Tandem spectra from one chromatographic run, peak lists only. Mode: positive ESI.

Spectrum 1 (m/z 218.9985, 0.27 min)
m/z|I
82.935|1000
90.965|842
104.094|638
105.088|78
134.010|78
149.998|69
155.004|67
157.996|87
158.056|91
159.012|78
159.038|142
160.011|375
160.999|173
162.029|380
173.985|73
177.039|269
180.039|64
191.989|80

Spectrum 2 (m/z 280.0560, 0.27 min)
m/z|I
82.933|78
86.083|77
96.910|59
104.094|485
162.030|276
163.031|36
164.007|81
176.044|174
177.042|40
216.096|42
218.996|46
220.990|795
221.041|42
221.987|52
233.994|43
244.094|53
262.094|72
280.056|1000

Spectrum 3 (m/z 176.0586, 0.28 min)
m/z|I
83.018|15
84.079|11
98.056|18
98.075|11
112.083|48
115.033|64
116.067|148
117.070|15
118.082|22
130.094|127
134.017|14
152.803|11
157.101|20
158.086|71
159.071|15
159.993|17
172.058|11
176.059|1000

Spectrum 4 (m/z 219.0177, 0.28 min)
m/z|I
80.948|246
82.941|492
90.973|498
91.976|125
104.103|1000
116.042|106
144.099|115
150.973|234
159.003|106
159.038|231
160.027|626
162.017|134
162.041|696
174.011|219
177.052|213
178.083|122
201.061|119
203.037|146

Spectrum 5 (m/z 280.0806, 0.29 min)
m/z|I
86.093|61
98.915|58
104.103|351
162.045|156
164.024|91
176.059|130
216.115|55
221.010|1000
222.009|103
244.112|53
262.118|169
263.121|44
280.082|796

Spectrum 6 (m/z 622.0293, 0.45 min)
m/z|I
154.087|45
176.067|51
194.961|35
203.052|47
210.052|72
227.930|40
247.928|33
269.945|38
316.139|35
324.105|31
332.933|38
393.965|31
413.968|38
476.001|44
477.987|39
540.003|109
558.017|51
622.029|1000

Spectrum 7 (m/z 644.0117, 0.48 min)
m/z|I
136.912|61
154.080|125
176.066|177
194.959|77
203.049|80
204.068|75
210.052|115
248.041|53
280.092|83
289.931|68
349.003|56
350.124|73
356.771|61
423.258|54
449.090|61
455.057|56
463.839|62
644.019|1000

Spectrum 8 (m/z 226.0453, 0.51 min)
m/z|I
99.040|143
115.038|170
120.082|710
121.075|290
122.058|154
130.054|178
142.084|170
149.059|151
155.107|182
160.980|185
164.998|193
166.087|567
169.065|143
178.920|124
180.106|143
182.057|139
210.053|143
226.047|1000

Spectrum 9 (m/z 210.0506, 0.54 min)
m/z|I
84.960|109
86.097|172
90.054|88
94.062|86
105.057|79
120.051|84
122.087|59
132.078|55
132.103|876
146.062|110
149.018|72
164.069|65
169.040|88
174.014|59
176.061|60
191.072|98
195.126|67
210.052|1000

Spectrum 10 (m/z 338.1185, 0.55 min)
m/z|I
149.017|141
153.037|174
159.026|171
176.066|1000
184.002|150
188.069|251
203.054|125
203.181|153
205.064|159
207.101|128
210.049|517
217.091|147
218.071|150
221.006|150
246.039|171
248.097|220
296.056|131
338.119|630

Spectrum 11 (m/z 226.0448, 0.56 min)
m/z|I
84.063|78
86.098|222
93.068|70
114.969|81
120.080|500
121.091|96
134.964|74
142.085|67
148.078|87
153.992|61
155.068|76
165.000|96
166.086|321
178.987|70
188.112|76
191.178|81
210.059|103
226.047|1000

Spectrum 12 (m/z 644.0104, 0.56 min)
m/z|I
154.088|159
176.067|88
184.979|67
203.057|73
226.052|96
271.091|62
294.037|62
310.960|73
316.147|137
332.098|72
366.107|61
422.118|76
429.114|91
480.175|64
517.855|65
539.076|64
641.511|65
644.008|1000

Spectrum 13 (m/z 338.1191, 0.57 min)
m/z|I
120.079|180
132.097|166
142.999|114
146.059|171
149.022|243
156.027|106
159.036|137
162.969|143
165.057|134
170.101|137
176.067|1000
188.071|134
189.075|103
204.064|200
209.050|117
237.016|109
248.087|320
338.118|369

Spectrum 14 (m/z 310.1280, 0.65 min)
m/z|I
86.099|455
97.030|207
119.050|141
130.063|254
132.103|1000
133.026|141
166.084|311
179.086|134
182.083|261
191.016|141
192.976|137
198.042|134
206.014|147
225.128|264
264.118|141
273.088|154
292.110|268
310.131|244

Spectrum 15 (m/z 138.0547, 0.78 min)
m/z|I
81.072|161
94.063|54
95.015|85
97.037|170
97.100|81
104.024|197
116.970|63
120.049|175
121.046|135
128.023|251
138.054|1000

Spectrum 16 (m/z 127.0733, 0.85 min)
m/z|I
80.049|122
84.959|1000
100.109|84
109.029|133
109.066|147
109.101|276
110.976|87
127.073|549

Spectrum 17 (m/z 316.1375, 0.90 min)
m/z|I
132.094|81
143.032|81
145.975|98
164.083|79
166.084|104
188.077|100
188.109|75
196.096|242
200.856|75
201.007|106
202.073|109
213.923|81
216.057|77
257.246|104
268.054|113
281.109|83
298.130|125
316.137|1000

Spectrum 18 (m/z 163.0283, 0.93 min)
m/z|I
84.960|356
85.067|55
98.985|44
103.056|82
119.978|43
120.080|1000
120.979|83
137.946|54
151.952|41
163.025|48

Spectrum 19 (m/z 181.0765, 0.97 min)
m/z|I
84.961|130
97.970|1000
107.050|170
111.969|130
113.958|134
115.022|138
119.049|154
123.042|263
124.048|393
130.967|130
135.939|134
136.074|522
141.958|571
147.043|150
157.002|194
159.970|826
161.153|146
165.055|283

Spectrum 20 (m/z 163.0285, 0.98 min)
m/z|I
84.959|161
103.053|44
120.081|1000
163.029|49

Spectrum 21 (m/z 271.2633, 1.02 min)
m/z|I
87.064|117
94.063|135
109.098|153
120.081|1000
121.083|331
122.024|132
123.086|182
156.038|185
166.085|918
178.022|117
187.169|128
188.070|142
204.012|167
212.102|263
225.217|114
239.115|153
261.117|149
271.263|605

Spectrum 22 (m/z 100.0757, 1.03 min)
m/z|I
80.991|98
83.086|116
100.077|1000

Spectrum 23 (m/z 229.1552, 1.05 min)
m/z|I
97.967|118
113.966|48
116.078|48
139.037|94
141.049|80
143.002|45
144.955|48
159.965|110
170.085|86
171.059|40
178.919|80
180.979|75
181.016|86
182.127|102
205.984|80
207.053|120
207.133|150
229.152|1000

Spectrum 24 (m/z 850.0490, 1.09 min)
m/z|I
188.069|541
210.048|258
227.922|172
233.978|150
299.929|150
355.028|193
410.344|172
488.514|193
544.978|227
551.051|210
563.960|292
573.893|150
645.982|236
675.974|197
677.012|197
732.449|189
807.995|1000
808.999|339

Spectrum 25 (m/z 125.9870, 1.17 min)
m/z|I
80.052|258
84.960|1000
89.931|140
95.049|70
97.066|210
102.964|144
108.014|144
109.028|153
110.041|131
110.976|201
122.042|310
125.987|122

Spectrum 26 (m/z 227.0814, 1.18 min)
m/z|I
120.081|688
121.081|51
166.086|1000
167.091|118

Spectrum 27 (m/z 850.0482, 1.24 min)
m/z|I
120.085|86
164.964|88
210.993|88
227.986|84
248.913|121
299.931|112
307.950|86
369.863|88
497.667|110
498.140|110
523.613|137
596.095|134
653.120|93
724.127|79
798.974|81
807.999|1000
809.012|121
850.053|324

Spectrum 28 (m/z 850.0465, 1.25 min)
m/z|I
183.103|145
203.051|115
210.048|172
218.885|121
249.928|127
307.034|109
329.900|118
337.890|101
377.029|107
515.433|104
518.094|109
543.964|112
675.966|169
688.245|109
808.001|1000
808.994|154
831.014|145
850.044|189

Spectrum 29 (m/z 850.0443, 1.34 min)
m/z|I
140.067|118
225.050|111
225.109|198
227.924|142
243.949|111
249.053|122
292.931|122
342.952|160
393.927|139
405.450|142
582.487|153
675.996|205
688.837|132
693.983|135
762.879|135
807.997|1000
808.994|347
850.051|368

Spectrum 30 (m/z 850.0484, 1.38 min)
m/z|I
153.003|106
175.986|154
215.967|121
252.055|139
285.005|148
319.934|172
362.728|109
400.955|130
465.545|163
486.955|115
539.554|221
544.394|115
637.494|136
657.410|103
675.991|130
696.004|115
709.436|118
808.005|1000

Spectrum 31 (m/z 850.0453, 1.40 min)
m/z|I
80.948|99
175.109|85
203.055|93
210.053|96
245.941|117
316.008|87
339.935|87
350.124|149
406.986|111
506.718|140
565.997|102
622.429|105
647.664|102
668.925|93
675.974|111
690.963|108
808.004|1000
850.052|152

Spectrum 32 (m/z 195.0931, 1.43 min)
m/z|I
76.989|118
84.959|405
92.948|208
106.995|202
108.988|275
109.064|242
114.987|197
125.021|275
126.995|157
130.094|185
130.967|101
131.084|152
134.091|258
135.046|1000
138.069|421
151.938|96
177.099|169
177.124|169

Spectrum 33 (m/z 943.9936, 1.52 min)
m/z|I
175.031|96
203.055|168
244.071|110
249.062|103
385.911|124
432.871|134
449.937|96
463.045|100
602.495|110
626.450|100
627.345|107
633.567|192
654.940|103
685.096|113
775.096|100
790.914|110
822.082|110
943.990|1000

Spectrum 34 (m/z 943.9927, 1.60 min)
m/z|I
316.982|196
346.721|124
351.992|164
363.250|284
393.990|160
406.711|140
486.511|132
574.039|164
581.009|160
596.503|132
615.113|148
625.618|128
628.091|140
647.128|136
705.921|140
731.984|132
767.616|136
944.002|1000

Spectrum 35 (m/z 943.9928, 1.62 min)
m/z|I
170.051|88
218.970|86
227.087|88
249.056|167
369.072|93
382.829|96
416.026|144
451.152|93
456.539|111
491.528|86
507.972|86
548.061|99
671.383|114
694.966|104
725.889|91
740.901|86
921.483|136
943.992|1000

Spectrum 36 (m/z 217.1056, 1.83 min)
m/z|I
84.045|130
98.974|117
115.053|114
128.982|105
130.978|130
140.067|171
142.975|111
143.122|140
144.100|105
172.133|108
173.040|117
177.006|108
178.089|111
186.103|171
189.034|114
191.057|127
198.994|114
217.105|1000

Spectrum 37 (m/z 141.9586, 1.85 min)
m/z|I
84.960|447
88.933|464
90.948|786
96.081|536
97.967|536
99.075|411
111.038|965
113.956|857
115.055|857
117.074|464
123.069|697
125.025|607
125.984|697
128.062|733
131.031|589
131.974|625
135.030|1000
141.960|196

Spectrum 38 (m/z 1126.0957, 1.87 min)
m/z|I
99.914|41
146.063|203
159.090|43
188.071|686
203.055|60
205.097|1000
206.104|124
227.082|45
434.030|50
676.001|46
922.013|334
923.002|111
943.969|120

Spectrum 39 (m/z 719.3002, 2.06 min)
m/z|I
231.062|420
241.134|223
330.113|164
355.007|150
382.173|175
392.952|150
394.003|164
434.513|161
452.180|197
465.084|179
498.146|219
514.058|172
514.609|215
515.214|1000
516.220|274
517.191|201
528.039|146
555.839|197

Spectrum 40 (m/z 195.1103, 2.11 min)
m/z|I
82.052|32
97.104|53
98.063|72
123.080|58
133.078|46
135.047|71
135.093|45
140.042|128
149.069|48
150.002|40
152.929|36
158.991|49
162.000|45
172.943|75
174.011|73
179.975|40
182.042|65
195.112|1000

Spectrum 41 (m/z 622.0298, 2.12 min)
m/z|I
168.001|33
196.964|25
212.911|31
227.926|38
229.924|42
245.933|30
249.984|26
267.946|27
274.929|32
279.118|24
333.941|24
336.943|48
411.974|38
413.973|32
477.995|81
540.002|109
558.022|75
622.030|1000

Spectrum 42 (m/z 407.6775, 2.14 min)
m/z|I
86.097|452
110.070|1000
125.042|317
142.044|247
156.075|344
159.085|317
167.090|393
181.078|371
188.074|333
201.124|473
205.095|328
293.095|280
339.062|280
353.373|253
367.098|247
393.186|253
393.443|274
399.170|506

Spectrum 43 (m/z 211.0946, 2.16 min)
m/z|I
87.046|135
89.062|127
95.087|88
99.002|127
109.062|127
115.004|127
121.032|123
123.997|112
125.985|238
127.010|85
132.956|108
134.952|58
161.078|165
162.968|138
164.970|108
181.103|104
201.075|92
211.098|1000

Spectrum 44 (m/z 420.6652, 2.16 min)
m/z|I
83.049|302
111.046|152
125.950|94
129.054|397
134.061|94
144.104|110
159.093|94
234.118|90
243.044|90
275.038|112
282.045|130
303.158|178
329.175|92
330.047|94
396.955|102
411.657|493
412.147|110
420.660|1000

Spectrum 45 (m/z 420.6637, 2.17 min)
m/z|I
83.052|156
104.052|61
111.047|103
129.055|223
144.082|65
197.007|61
225.024|77
239.092|71
275.990|86
281.090|67
350.969|70
364.110|70
374.017|80
385.063|72
411.661|200
411.724|65
415.465|64
420.665|1000

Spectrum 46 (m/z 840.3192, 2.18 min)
m/z|I
112.101|98
169.062|103
224.005|107
239.000|98
267.010|98
267.058|109
306.052|94
323.058|96
323.102|121
324.059|100
334.124|134
404.083|118
516.597|109
541.988|96
554.169|219
585.327|94
838.318|98
840.325|1000

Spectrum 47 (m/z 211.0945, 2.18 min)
m/z|I
100.992|120
107.085|96
122.949|85
125.990|96
126.975|102
127.000|155
139.008|146
143.067|47
143.997|102
146.078|140
149.060|82
152.068|120
153.048|114
187.095|85
189.976|96
211.094|1000

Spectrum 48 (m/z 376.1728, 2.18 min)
m/z|I
98.024|140
98.988|156
132.102|280
136.044|156
146.094|153
153.052|156
171.077|137
181.068|436
197.966|131
217.081|1000
231.061|134
239.973|131
245.074|701
250.012|178
273.061|153
321.198|131
341.126|146
358.157|258

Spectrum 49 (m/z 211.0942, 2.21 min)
m/z|I
80.946|88
83.048|91
83.089|88
84.066|138
97.063|96
98.985|96
107.075|94
125.992|86
130.066|86
131.973|91
150.943|130
151.947|101
153.094|96
166.914|83
170.978|86
171.028|104
198.144|164
211.096|1000

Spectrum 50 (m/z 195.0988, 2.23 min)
m/z|I
106.992|72
108.046|93
113.985|53
135.042|248
138.026|104
148.951|51
153.044|85
166.050|107
169.135|184
172.975|107
176.074|101
176.110|37
190.965|88
191.002|88
192.973|61
195.098|1000

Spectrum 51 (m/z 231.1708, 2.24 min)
m/z|I
85.030|87
86.095|178
132.101|582
136.953|91
150.130|112
153.099|98
156.000|114
186.100|89
188.073|91
190.961|155
193.121|119
197.021|94
199.045|119
205.083|100
208.976|180
214.166|87
215.063|89
231.172|1000

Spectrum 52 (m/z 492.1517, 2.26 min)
m/z|I
102.056|95
110.071|112
169.061|94
219.004|127
232.083|191
255.109|69
256.086|81
282.093|95
283.022|88
303.087|89
309.034|133
317.096|116
325.100|200
369.068|84
381.108|78
432.127|75
482.653|122
492.156|1000

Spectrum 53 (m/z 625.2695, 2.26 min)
m/z|I
126.055|82
144.069|78
167.034|83
186.070|75
197.046|100
204.091|120
255.147|122
274.092|607
275.097|93
287.947|62
292.101|197
293.106|91
398.695|65
540.007|59
593.306|238
594.307|131
622.030|1000
623.034|180

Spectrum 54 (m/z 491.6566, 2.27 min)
m/z|I
102.057|70
134.043|48
148.058|45
151.047|51
207.001|47
232.082|66
240.134|65
255.107|91
283.029|62
301.052|51
311.099|97
325.095|107
372.066|51
376.137|43
398.050|47
463.171|47
469.084|47
491.654|1000

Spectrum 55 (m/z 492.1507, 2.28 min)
m/z|I
129.101|69
137.004|59
181.025|68
193.048|62
232.040|63
238.053|89
241.091|58
282.043|99
283.024|63
301.073|222
323.096|68
343.160|64
389.110|62
430.174|76
432.865|62
454.651|101
479.076|81
492.153|1000

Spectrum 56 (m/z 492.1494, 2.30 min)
m/z|I
173.058|269
198.089|133
219.004|133
227.950|172
268.040|133
273.086|159
280.053|142
323.093|133
327.036|159
359.116|159
363.002|146
424.506|142
425.004|139
431.055|155
459.045|133
469.084|272
485.130|146
492.146|1000

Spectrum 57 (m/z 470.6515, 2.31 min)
m/z|I
102.054|1000
131.996|264
142.030|253
158.094|260
205.012|250
245.079|229
261.040|822
289.036|226
304.163|421
339.128|257
368.654|870
406.891|212
420.157|216
435.199|257
439.122|257
448.142|877
450.140|223
462.149|267

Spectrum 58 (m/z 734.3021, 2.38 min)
m/z|I
84.081|112
129.101|547
208.109|114
209.092|259
213.088|149
226.124|142
227.129|269
244.126|139
265.080|154
292.016|119
356.165|157
378.909|122
389.038|107
414.898|122
461.654|107
507.270|127
619.057|114
734.308|1000

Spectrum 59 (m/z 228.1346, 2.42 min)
m/z|I
84.960|270
111.004|251
111.055|181
113.061|181
114.066|223
121.102|200
126.063|181
126.978|200
131.053|205
137.051|209
146.061|219
157.990|428
166.088|242
186.924|191
191.105|205
200.990|205
203.044|219
228.133|1000

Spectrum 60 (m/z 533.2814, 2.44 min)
m/z|I
163.004|275
244.979|255
245.970|280
290.151|300
302.156|525
357.181|290
371.217|510
449.233|435
450.236|280
461.239|340
462.243|325
479.245|1000
480.253|295
497.272|255
515.274|670
516.284|375
530.585|275
533.278|790

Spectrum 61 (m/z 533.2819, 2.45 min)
m/z|I
129.103|290
192.105|507
193.087|251
263.100|193
302.142|531
311.128|275
318.137|193
323.031|198
336.156|425
399.183|266
427.075|256
446.763|198
449.230|290
458.486|280
479.161|203
479.244|304
481.010|217
533.279|1000

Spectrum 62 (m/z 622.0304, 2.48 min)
m/z|I
84.082|61
120.081|70
131.959|47
173.133|49
176.109|58
185.957|53
201.128|67
210.924|61
221.134|74
225.932|65
249.122|57
265.945|55
331.952|84
413.975|55
539.995|111
558.017|95
619.630|102
622.032|1000

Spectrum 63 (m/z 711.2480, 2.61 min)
m/z|I
84.045|249
120.081|356
129.102|285
203.101|235
231.057|345
231.098|334
336.171|246
352.147|271
360.094|189
529.185|203
660.563|196
682.329|206
690.301|206
703.341|189
708.106|256
708.605|253
709.095|185
711.238|1000

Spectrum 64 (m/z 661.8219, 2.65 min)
m/z|I
86.094|90
102.053|171
110.075|200
129.102|103
156.081|132
158.091|92
197.132|112
203.061|114
223.121|99
249.096|103
267.119|103
292.948|92
348.043|90
464.189|101
571.309|99
610.906|92
622.039|130
661.821|1000

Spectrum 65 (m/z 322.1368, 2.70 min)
m/z|I
97.989|215
114.986|203
130.087|215
139.058|267
151.003|233
158.996|209
162.061|221
168.922|233
175.012|209
193.137|203
197.134|296
201.049|215
209.055|1000
262.133|221
276.077|203
299.081|442
315.149|209
320.271|227

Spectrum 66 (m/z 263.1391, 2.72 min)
m/z|I
84.960|128
95.085|117
103.056|103
116.108|124
120.077|193
128.980|138
138.056|145
144.007|162
146.060|162
152.024|117
159.003|114
197.013|210
198.089|172
202.103|121
203.052|131
204.087|169
205.043|148
263.141|1000

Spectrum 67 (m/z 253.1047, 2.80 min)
m/z|I
86.059|154
110.944|142
126.948|194
136.037|142
137.055|146
146.103|178
176.016|158
177.049|154
179.068|340
180.068|233
192.931|150
201.116|158
211.043|170
219.095|158
220.128|190
237.131|178
238.227|194
253.106|1000

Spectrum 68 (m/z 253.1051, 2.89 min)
m/z|I
84.042|83
84.964|69
102.090|60
113.102|63
120.079|60
137.098|58
143.013|63
149.971|58
151.150|60
152.979|58
158.083|60
166.985|60
179.069|268
183.129|76
193.082|82
229.074|58
231.034|85
253.106|1000

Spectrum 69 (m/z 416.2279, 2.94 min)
m/z|I
102.056|141
121.067|87
133.090|200
158.098|105
159.082|91
194.995|83
202.107|252
216.124|170
218.083|81
246.111|103
266.215|81
267.105|85
275.060|99
307.214|93
328.111|97
345.170|99
414.189|91
416.229|1000

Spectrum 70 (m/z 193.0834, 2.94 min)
m/z|I
95.052|126
99.045|100
103.056|103
107.050|161
118.944|103
125.098|91
135.040|111
135.116|94
144.054|94
146.972|88
149.030|120
157.053|123
160.029|100
164.066|73
169.968|106
175.096|73
189.043|76
193.086|1000

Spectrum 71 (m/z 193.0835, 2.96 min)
m/z|I
77.005|513
107.074|615
114.067|654
120.048|705
122.007|423
126.993|449
131.016|564
131.059|436
134.971|551
135.041|1000
150.065|615
160.066|474
161.066|526
163.077|641
171.002|628
182.071|474
183.017|551
186.076|436

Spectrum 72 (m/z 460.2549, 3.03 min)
m/z|I
84.043|229
84.080|169
86.100|207
110.070|210
129.101|201
140.076|163
216.125|395
246.132|172
256.097|172
288.209|169
323.079|241
372.221|154
381.247|198
385.718|235
415.338|188
457.271|160
458.256|219
460.252|1000

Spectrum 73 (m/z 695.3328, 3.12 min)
m/z|I
84.080|192
104.053|169
129.101|257
173.091|86
183.112|72
184.117|80
229.124|132
272.125|77
324.143|72
451.230|74
582.764|74
586.756|111
621.309|74
625.737|99
691.595|74
691.843|83
692.092|115
695.333|1000

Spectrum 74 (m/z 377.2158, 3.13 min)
m/z|I
104.108|132
109.073|63
110.072|104
128.960|57
145.053|82
171.098|68
189.177|61
190.044|61
195.034|68
273.008|69
280.972|72
307.031|71
307.066|57
321.142|61
358.184|63
375.085|68
375.196|184
377.211|1000

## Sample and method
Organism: Homo sapiens
MS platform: maXis 4G
Preparation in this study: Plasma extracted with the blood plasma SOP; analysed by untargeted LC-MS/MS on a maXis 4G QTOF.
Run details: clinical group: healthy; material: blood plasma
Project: Nobel twin study blood plasma
